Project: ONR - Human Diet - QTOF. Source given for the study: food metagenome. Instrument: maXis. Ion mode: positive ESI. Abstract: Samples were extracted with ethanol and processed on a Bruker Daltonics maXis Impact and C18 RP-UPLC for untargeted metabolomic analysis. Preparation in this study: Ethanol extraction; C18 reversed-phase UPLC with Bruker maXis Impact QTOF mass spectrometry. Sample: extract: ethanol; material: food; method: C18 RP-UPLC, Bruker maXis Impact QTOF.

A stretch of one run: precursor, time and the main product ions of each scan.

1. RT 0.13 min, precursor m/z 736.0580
115.037	9
131.003	13
602.018	5
622.024	13
644.010	100
645.008	16

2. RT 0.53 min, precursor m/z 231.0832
58.068	3
70.066	17
96.080	16
97.967	3
98.060	4
109.029	3
114.053	4
114.091	6
116.071	3
124.076	6
126.089	3
136.930	4
142.085	100
143.091	6
159.000	3
177.013	3
229.154	81

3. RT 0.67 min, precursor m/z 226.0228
68.997	14
70.980	17
87.008	8
92.991	15
101.023	77
101.996	24
111.004	41
118.010	11
120.007	26
124.953	17
129.016	23
139.001	11
140.985	60
142.965	8
143.033	100
144.037	8
152.947	8
154.999	12
156.995	11
158.995	29
177.008	9
184.974	8

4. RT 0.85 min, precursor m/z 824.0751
199.060	7
203.052	100
204.056	6
407.151	4
622.026	4
644.012	60
645.012	12

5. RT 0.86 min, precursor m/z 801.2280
320.100	3
470.137	3
644.013	4
651.178	4
669.178	4
741.201	3
757.247	3
801.229	100

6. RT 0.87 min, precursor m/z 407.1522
97.027	5
98.976	4
111.045	4
115.037	3
170.994	12
189.003	4
203.050	4
209.033	4
215.016	4
275.112	5
407.151	100

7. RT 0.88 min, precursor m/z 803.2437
277.032	2
307.099	2
387.096	3
479.139	3
481.148	9
611.180	2
622.028	2
644.013	5
651.176	2
655.213	2
783.234	2
801.228	69
803.242	100

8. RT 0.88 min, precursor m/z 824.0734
201.071	4
203.052	100
204.053	5
205.050	5
644.008	56
645.012	8

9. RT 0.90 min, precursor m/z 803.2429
182.955	2
307.110	3
387.090	1
479.145	2
481.162	3
482.151	1
622.023	2
644.013	3
651.172	2
653.178	2
655.206	2
671.190	2
801.230	40
803.243	100

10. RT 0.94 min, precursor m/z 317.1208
86.095	8
131.002	16
136.990	6
149.013	11
150.970	18
155.000	14
168.979	8
186.991	5
219.018	6
226.987	6
244.995	6
317.120	100

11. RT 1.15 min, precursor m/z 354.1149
157.006	5
175.034	17
191.021	11
192.063	100
193.064	10
313.086	11
354.114	12

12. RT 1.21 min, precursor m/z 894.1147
135.000	1
185.041	10
186.046	1
273.095	100
274.098	12
275.100	4
644.006	1

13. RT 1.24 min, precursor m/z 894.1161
135.001	4
185.041	23
203.053	3
273.094	100
274.098	17

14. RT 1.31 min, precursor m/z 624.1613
323.073	3
331.953	1
393.971	2
413.977	1
415.973	1
455.988	2
475.993	2
477.990	4
540.007	10
541.007	1
558.016	4
622.029	100

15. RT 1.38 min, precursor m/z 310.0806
85.028	10
97.027	14
98.975	37
110.976	13
129.054	51
139.007	27
143.001	11
150.028	11
151.035	67
157.016	14
167.001	100
170.996	11
174.035	9
182.995	8
183.040	11
185.011	66
185.041	30
201.006	73
203.022	33
219.017	44
237.027	22
285.093	20

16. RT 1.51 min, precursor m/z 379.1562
216.123	8
217.104	14
341.171	3
379.157	100

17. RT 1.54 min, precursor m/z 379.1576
144.958	6
161.019	8
188.073	5
216.123	19
217.105	11
341.166	5
379.158	100

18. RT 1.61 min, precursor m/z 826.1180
146.060	3
188.070	35
189.075	4
203.052	17
205.096	15
206.101	3
249.060	2
540.015	2
622.030	100
623.034	15
624.036	1
644.010	7

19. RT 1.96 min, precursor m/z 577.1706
123.044	4
139.040	5
151.037	6
247.059	7
249.004	4
287.052	4
333.055	6
407.077	6
445.132	21
446.130	6
449.126	12
549.187	8
577.172	100

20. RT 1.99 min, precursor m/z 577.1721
123.043	7
129.060	5
229.056	5
237.078	5
247.061	8
249.008	5
255.084	5
317.081	6
409.089	5
445.130	26
446.132	5
449.131	7
483.073	5
577.172	100

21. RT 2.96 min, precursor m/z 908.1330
185.042	10
287.110	100
288.113	12
289.116	3
644.013	2

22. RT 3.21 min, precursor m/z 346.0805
86.096	8
98.980	4
119.048	6
147.043	24
164.033	11
165.053	9
177.010	4
185.041	20
185.080	19
201.006	9
203.053	13
301.124	100
302.128	8

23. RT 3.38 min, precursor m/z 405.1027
83.085	12
84.043	6
101.097	3
116.016	32
123.045	3
129.063	5
142.031	9
144.010	29
145.013	3
147.043	3
157.049	71
158.053	8
159.082	34
160.088	3
162.021	100
165.055	5
205.090	3
262.112	5
303.048	5
323.194	3
333.146	10
403.157	6

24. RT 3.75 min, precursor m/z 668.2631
149.073	17
185.091	9
186.058	7
253.069	5
261.125	10
315.101	8
390.126	6
392.135	8
409.157	64
410.163	12
411.156	9
446.138	5
463.164	5
520.188	9
522.194	8
538.199	23
539.212	5
593.237	5
622.026	100
623.036	15
650.255	13
668.261	9

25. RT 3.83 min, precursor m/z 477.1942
179.068	1
187.007	1
198.091	1
246.111	1
257.099	1
275.073	1
297.073	1
313.162	2
333.078	3
335.096	2
343.042	1
345.153	7
346.155	1
349.061	1
355.077	1
389.143	8
390.141	2
391.166	1
457.107	1
475.121	6
475.200	4
477.194	100

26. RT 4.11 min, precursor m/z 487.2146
129.102	2
131.048	2
271.061	3
335.098	12
355.177	6
403.152	2
487.215	100

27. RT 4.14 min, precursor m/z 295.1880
81.033	5
85.028	6
91.056	7
97.027	7
103.054	57
104.058	9
107.086	6
131.048	100
132.053	12
133.052	6
237.087	5
295.188	24

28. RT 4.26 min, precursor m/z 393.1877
109.102	8
130.063	9
159.093	16
223.009	8
393.187	100

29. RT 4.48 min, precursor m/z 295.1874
98.973	12
124.990	4
131.001	8
131.050	9
133.047	4
176.006	12
189.007	6
195.008	4
200.052	4
215.018	18
225.109	5
253.036	8
295.187	100

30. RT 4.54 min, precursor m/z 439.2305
104.105	3
121.026	2
184.071	14
203.051	3
259.165	4
273.097	2
277.173	2
278.182	3
303.096	2
369.186	11
370.190	2
439.228	100

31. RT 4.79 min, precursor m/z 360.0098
91.055	6
119.048	22
147.043	100
148.046	5
287.054	4
288.059	5
325.003	34
326.002	11
343.015	28
344.018	4

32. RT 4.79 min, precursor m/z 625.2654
331.954	2
351.959	1
393.971	4
413.976	2
415.972	1
455.987	3
475.991	3
477.990	5
540.006	12
541.008	2
558.017	4
622.029	100
623.032	27

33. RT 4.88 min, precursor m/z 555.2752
163.151	2
184.072	5
201.038	3
203.053	7
275.074	2
281.059	2
293.048	4
333.079	48
334.084	6
335.094	36
336.102	6
375.178	24
376.179	8
377.192	10
378.200	2
383.101	2
393.185	2
401.041	2
423.236	3
552.353	2
555.278	100

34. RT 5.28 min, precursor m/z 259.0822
86.975	6
110.974	7
112.991	15
131.001	100
149.013	43
166.977	18
168.971	7
184.986	7

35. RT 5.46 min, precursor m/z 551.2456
104.104	9
131.049	7
184.073	56
416.128	9
435.198	6
551.245	100

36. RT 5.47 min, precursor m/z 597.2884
147.045	5
151.009	7
184.073	18
333.080	100
334.079	7
335.098	50
336.101	7
419.966	5
537.270	11
597.290	50

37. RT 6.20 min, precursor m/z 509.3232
297.144	4
509.324	100

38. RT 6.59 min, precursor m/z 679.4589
104.106	5
184.073	17
481.230	5
679.462	100

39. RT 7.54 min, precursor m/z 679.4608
86.097	2
184.073	40
679.461	100

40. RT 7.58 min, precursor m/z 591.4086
589.407	5
591.406	100

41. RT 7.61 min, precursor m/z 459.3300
337.270	5
459.330	100

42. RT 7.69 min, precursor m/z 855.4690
184.072	4
283.018	3
575.232	3
683.362	4
684.376	4
855.473	100

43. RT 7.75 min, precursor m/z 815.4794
109.099	5
155.105	3
163.147	3
173.129	3
184.073	100
185.076	7
229.143	12
245.219	3
299.150	6
337.273	23
338.276	3
371.254	4
373.185	23
374.194	4
491.376	21
492.378	7
493.390	3
631.573	4
635.420	15
636.414	7
653.428	3
813.684	3

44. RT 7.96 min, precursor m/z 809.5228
86.097	5
124.999	4
146.982	15
184.073	100
185.078	4
229.143	3
605.552	4
751.539	3
809.519	48

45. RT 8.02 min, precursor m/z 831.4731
184.073	25
264.270	4
313.269	4
687.639	4
688.623	4
831.469	100

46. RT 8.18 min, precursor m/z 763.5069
91.054	7
95.084	4
119.085	6
120.965	12
123.116	4
135.119	5
164.008	16
184.073	68
185.072	4
265.254	5
339.290	27
415.222	4
599.498	4
621.484	21
622.487	10
623.501	21
624.500	6
625.520	100
626.521	28
627.531	5
719.461	12
763.504	6

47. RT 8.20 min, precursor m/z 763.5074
91.053	7
95.085	5
120.967	12
133.102	5
164.008	21
184.073	63
203.177	5
265.252	5
330.281	5
339.291	31
340.292	7
599.500	11
621.485	27
622.480	8
623.503	14
624.506	12
625.518	100
626.522	28
627.528	7
719.483	6
720.470	5
763.508	6

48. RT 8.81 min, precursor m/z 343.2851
86.097	5
125.000	17
184.073	100
264.267	59
265.269	7

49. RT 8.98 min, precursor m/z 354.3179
82.066	5
86.097	11
95.085	3
96.082	4
99.062	5
104.106	3
110.020	2
114.081	2
124.999	20
126.968	3
184.072	100
185.079	8
230.140	3
256.264	3
264.268	69
265.272	10

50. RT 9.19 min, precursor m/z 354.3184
86.097	8
96.079	9
99.063	8
101.041	4
113.079	9
124.998	22
141.107	6
148.088	5
184.073	100
185.076	6
230.139	4
264.268	83
265.274	16

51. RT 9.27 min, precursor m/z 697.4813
86.097	2
123.116	3
125.000	3
161.134	2
163.149	3
184.073	100
263.236	3
264.235	2
315.197	2
319.267	1
337.280	3
543.480	1
597.486	5
599.505	30
600.514	10
601.517	5
602.520	1

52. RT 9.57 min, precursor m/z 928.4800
86.098	5
104.108	11
184.074	42
206.055	4
230.911	5
283.018	6
289.986	11
303.986	6
305.981	100
306.979	22
341.302	4
500.311	5
601.521	4
602.249	7
627.540	18
629.544	5
643.490	5
760.491	5
786.500	9
806.584	4
827.532	5
928.475	50

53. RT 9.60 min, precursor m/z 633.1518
73.048	3
207.032	2
223.066	2
225.061	3
267.008	1
268.995	2
281.049	2
283.050	3
287.013	2
299.061	2
300.063	1
301.062	1
355.075	5
356.070	6
357.069	7
358.068	4
359.069	2
361.031	1
372.100	2
373.102	2
630.079	2
633.152	100

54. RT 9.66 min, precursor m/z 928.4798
146.983	8
184.072	32
260.919	6
288.972	8
289.992	9
305.979	100
306.982	22
307.990	7
341.305	7
459.247	6
602.248	12
603.256	9
627.541	18
628.536	11
629.555	6
643.473	7
767.451	7
786.496	11
826.549	9
828.549	7
910.477	7
928.480	70

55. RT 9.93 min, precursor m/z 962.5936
184.072	2
264.266	3
619.611	2
655.570	2
681.352	10
683.365	7
684.386	2
804.556	4
962.592	100

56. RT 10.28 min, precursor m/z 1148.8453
86.096	2
146.982	8
184.073	100
185.076	5
198.090	1
575.503	3
576.514	2
597.486	13
598.487	4
599.494	2
721.481	19
722.486	7
723.497	1
754.538	1
758.571	40
759.575	18
760.580	5
761.577	1
780.554	63
781.555	26
782.564	8
783.562	2

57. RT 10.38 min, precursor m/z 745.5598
95.086	4
97.100	3
135.116	4
164.008	4
184.073	61
185.078	3
247.239	2
265.252	12
266.259	4
306.279	4
308.294	5
309.299	3
339.290	6
579.528	3
601.517	15
602.522	5
603.535	100
604.539	33
605.542	11
699.488	3
709.385	6
742.529	5

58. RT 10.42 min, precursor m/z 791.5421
86.097	1
120.966	5
124.998	2
164.008	13
184.073	100
185.076	6
186.077	1
341.307	2
502.329	1
627.539	3
628.535	2
649.520	15
650.522	8
651.534	5
652.533	2
653.551	18
654.555	6
747.497	6
748.501	3
788.617	7
789.622	3
791.539	5

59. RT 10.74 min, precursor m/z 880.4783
104.106	8
217.104	9
289.984	4
303.986	6
305.980	100
306.981	20
307.982	5
880.478	39

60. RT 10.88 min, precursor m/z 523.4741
184.072	47
521.318	100
523.474	60

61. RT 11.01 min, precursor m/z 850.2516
149.044	7
223.062	25
225.041	8
266.999	9
281.050	21
285.008	12
297.084	12
299.062	27
300.061	6
341.015	17
355.070	100
356.072	38
357.070	19
359.029	19
360.030	6
371.101	48
372.103	17
373.091	8
415.039	10
429.088	26
430.089	12
445.117	12

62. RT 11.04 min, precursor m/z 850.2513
223.064	16
225.042	9
267.000	16
281.052	21
282.048	8
285.010	12
286.008	8
299.063	19
341.018	26
342.018	9
343.013	8
355.070	100
356.068	36
357.066	20
359.028	28
371.100	35
372.101	13
373.102	9
429.087	30
430.093	8
431.087	7
445.125	8

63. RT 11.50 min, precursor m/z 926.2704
223.063	16
266.999	12
281.050	15
285.010	13
297.082	8
299.062	18
300.062	6
341.016	13
355.070	100
356.071	23
357.071	17
358.068	6
359.031	20
371.101	40
372.106	15
373.099	8
374.097	6
429.088	24
430.091	15
431.090	11
445.122	11
446.119	8
